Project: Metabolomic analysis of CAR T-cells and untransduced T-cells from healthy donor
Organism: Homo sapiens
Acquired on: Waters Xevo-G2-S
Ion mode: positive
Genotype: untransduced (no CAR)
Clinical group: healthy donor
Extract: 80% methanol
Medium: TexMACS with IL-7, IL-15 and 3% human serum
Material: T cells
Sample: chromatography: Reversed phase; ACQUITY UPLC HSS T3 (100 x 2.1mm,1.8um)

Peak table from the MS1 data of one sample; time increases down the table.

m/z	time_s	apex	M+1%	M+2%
602.498	913	2.8e4	-	-
399.210	914	1.0e5	19	-
606.435	914	2.8e4	-	-
811.570	915	1.8e5	44	-
417.280	915	8.3e4	37	-
806.615	915	7.0e4	46	-
827.544	915	5.2e4	-	-
1027.687	915	3.7e4	54	-
525.840	915	3.2e4	-	-
855.600	916	1.1e5	47	-
406.312	916	9.5e4	30	-
651.478	916	5.4e4	-	-
871.574	916	3.2e4	-	-
655.418	916	2.9e4	-	-
439.295	917	6.2e4	51	-
547.356	917	4.5e4	52	-
361.251	917	4.2e4	-	-
650.467	917	3.0e4	-	-
259.175	917	2.8e4	-	-
273.206	918	1.2e5	19	-
461.310	918	5.4e4	-	-
569.361	918	5.2e4	19	-
899.630	918	4.9e4	48	-
695.507	918	4.1e4	39	-
474.344	919	1.7e5	29	9
248.135	919	7.1e4	-	-
479.517	920	2.0e5	-	-
502.378	920	1.1e5	44	14
345.248	920	4.5e4	-	-
483.323	920	3.5e4	-	-
739.536	920	2.8e4	-	-
317.233	922	1.3e5	-	-
383.307	922	3.7e4	-	-
355.139	923	4.1e4	-	-
377.121	923	3.5e4	-	-
386.430	924	2.3e5	28	-
368.417	924	3.5e4	-	-
463.303	924	3.3e4	-	-
483.241	926	3.5e4	-	-
299.186	926	2.9e4	-	-
487.397	926	2.8e4	-	-
475.367	927	1.2e5	-	-
663.488	927	6.2e4	48	-
313.259	928	7.0e4	16	-
357.289	928	6.5e4	16	-
507.333	929	6.2e4	-	-
411.128	929	5.5e4	-	-
303.253	929	3.4e4	-	-
481.439	929	3.2e4	47	-
452.556	930	3.9e4	37	-
384.342	930	3.4e4	-	-
620.465	930	3.0e4	48	-
548.319	931	1.5e5	-	-
385.307	931	1.1e5	22	-
385.216	931	9.9e4	18	-
570.303	931	4.1e4	-	-
282.645	931	3.4e4	-	-
551.364	932	8.9e4	28	-
401.319	932	7.6e4	20	-
250.161	932	3.1e4	-	-
566.369	932	3.1e4	-	-
401.198	932	2.8e4	-	-
295.211	933	1.4e5	16	-
394.360	933	9.3e4	-	-
544.382	933	8.8e4	-	-
542.365	933	8.4e4	-	-
279.668	933	3.2e4	-	-
443.330	933	2.8e4	-	-
737.560	934	8.3e4	39	8
735.543	934	3.0e4	38	-
595.394	935	1.4e5	33	-
546.301	935	1.3e5	-	-
428.371	935	1.1e5	-	-
270.644	935	1.0e5	-	-
497.238	935	8.4e4	-	-
540.286	935	8.4e4	-	-
711.409	935	5.4e4	43	-
383.308	935	5.2e4	-	-
479.227	935	3.8e4	-	-
400.339	935	3.8e4	-	-
591.437	935	3.0e4	-	-
611.368	935	2.9e4	-	-
590.438	935	2.9e4	-	-
618.479	935	2.8e4	-	-
478.332	936	2.4e5	31	-
445.349	936	9.1e4	25	-
500.315	936	8.8e4	-	-
337.300	936	6.3e4	-	-
395.306	936	3.3e4	-	-
554.488	936	3.2e4	-	-
338.294	937	2.2e5	23	-
316.310	937	1.9e5	21	-
355.308	937	3.4e4	-	-
639.424	938	1.5e5	34	-
634.468	938	4.1e4	-	-
655.398	938	3.9e4	29	-
635.469	938	2.9e4	-	-
444.367	939	1.7e5	-	-
465.296	939	1.4e5	-	-
427.338	939	1.0e5	-	-
571.388	939	4.7e4	-	-
568.504	939	4.1e4	-	-
427.245	939	3.0e4	-	-
484.424	939	2.9e4	-	-
400.447	940	1.6e5	27	-
683.454	940	1.3e5	39	9
399.390	940	9.6e4	22	-
678.493	940	4.7e4	60	-
707.525	940	4.5e4	36	-
296.318	940	4.3e4	-	-
531.413	940	4.3e4	-	-
369.255	940	4.0e4	-	-
699.427	940	3.8e4	-	-
421.374	940	3.4e4	-	-
369.155	941	1.4e5	22	-
391.138	941	1.2e5	24	-
280.286	941	1.1e5	-	-
336.256	941	1.0e5	26	-
368.454	941	7.1e4	29	-
298.298	941	7.0e4	21	-
387.185	941	5.0e4	-	-
327.104	941	4.4e4	18	-
576.438	941	3.5e4	-	-
263.257	941	2.8e4	-	-
471.369	942	2.1e5	-	-
727.483	942	1.0e5	38	-
722.522	942	4.3e4	57	-
528.456	942	3.8e4	-	-
548.365	942	3.3e4	53	-
575.446	943	3.5e4	-	-
619.476	943	3.2e4	-	-
577.440	944	1.0e5	-	-
771.514	944	7.5e4	-	-
572.487	944	3.9e4	-	-
766.544	944	3.2e4	61	-
1029.701	944	3.0e4	53	-
339.185	946	9.4e4	17	17
815.544	946	5.5e4	-	-
1117.761	946	3.8e4	56	-
363.249	946	3.7e4	-	-
1161.792	946	3.6e4	62	-
1073.731	946	3.4e4	56	-
467.240	946	3.0e4	-	-
810.570	946	2.8e4	-	-
392.346	947	7.9e4	-	-
501.382	947	5.9e4	-	-
570.375	947	5.0e4	54	-
1205.822	947	3.6e4	58	26
487.397	947	3.5e4	-	-
616.515	947	3.3e4	-	-
345.277	947	3.3e4	-	-
191.596	948	1.2e5	-	-
533.420	948	1.1e5	-	-
387.166	948	9.1e4	-	-
561.443	948	7.8e4	-	-
300.211	948	7.7e4	-	-
228.250	948	7.2e4	-	-
592.394	948	6.1e4	61	-
212.110	948	5.8e4	-	-
644.409	948	5.4e4	-	-
291.264	948	4.5e4	-	-
859.571	948	3.8e4	-	-
1249.850	948	3.0e4	65	-
550.335	949	1.6e5	-	-
503.395	949	1.2e5	28	-
321.206	949	9.1e4	-	-
387.319	949	8.8e4	-	-
520.379	949	7.7e4	46	-
369.253	949	5.9e4	-	-
348.316	949	5.0e4	26	-
308.319	949	3.3e4	-	-
655.952	949	3.2e4	44	-
1293.883	949	2.7e4	63	-
636.421	950	1.0e5	67	-
614.405	950	8.3e4	63	-
725.486	950	5.6e4	-	-
311.244	951	2.4e5	-	-
658.436	951	1.2e5	72	-
755.468	951	9.7e4	-	-
688.440	951	9.1e4	22	-
609.388	951	9.1e4	-	-
710.451	951	4.8e4	89	-
677.968	951	3.6e4	-	-
702.465	952	1.6e5	79	-
394.360	952	1.6e5	-	-
680.451	952	1.4e5	78	-
732.465	952	8.1e4	62	-
319.249	952	5.3e4	-	-
666.425	952	4.2e4	64	-
688.939	952	3.5e4	57	-
291.258	952	2.7e4	-	-
691.519	953	2.2e5	-	-
724.481	953	1.6e5	85	-
754.481	953	5.4e4	82	-
744.013	953	4.5e4	58	-
721.997	953	4.2e4	32	-
699.983	953	4.2e4	47	-
527.362	953	4.1e4	-	-
735.548	954	1.8e5	-	-
746.495	954	1.6e5	85	-
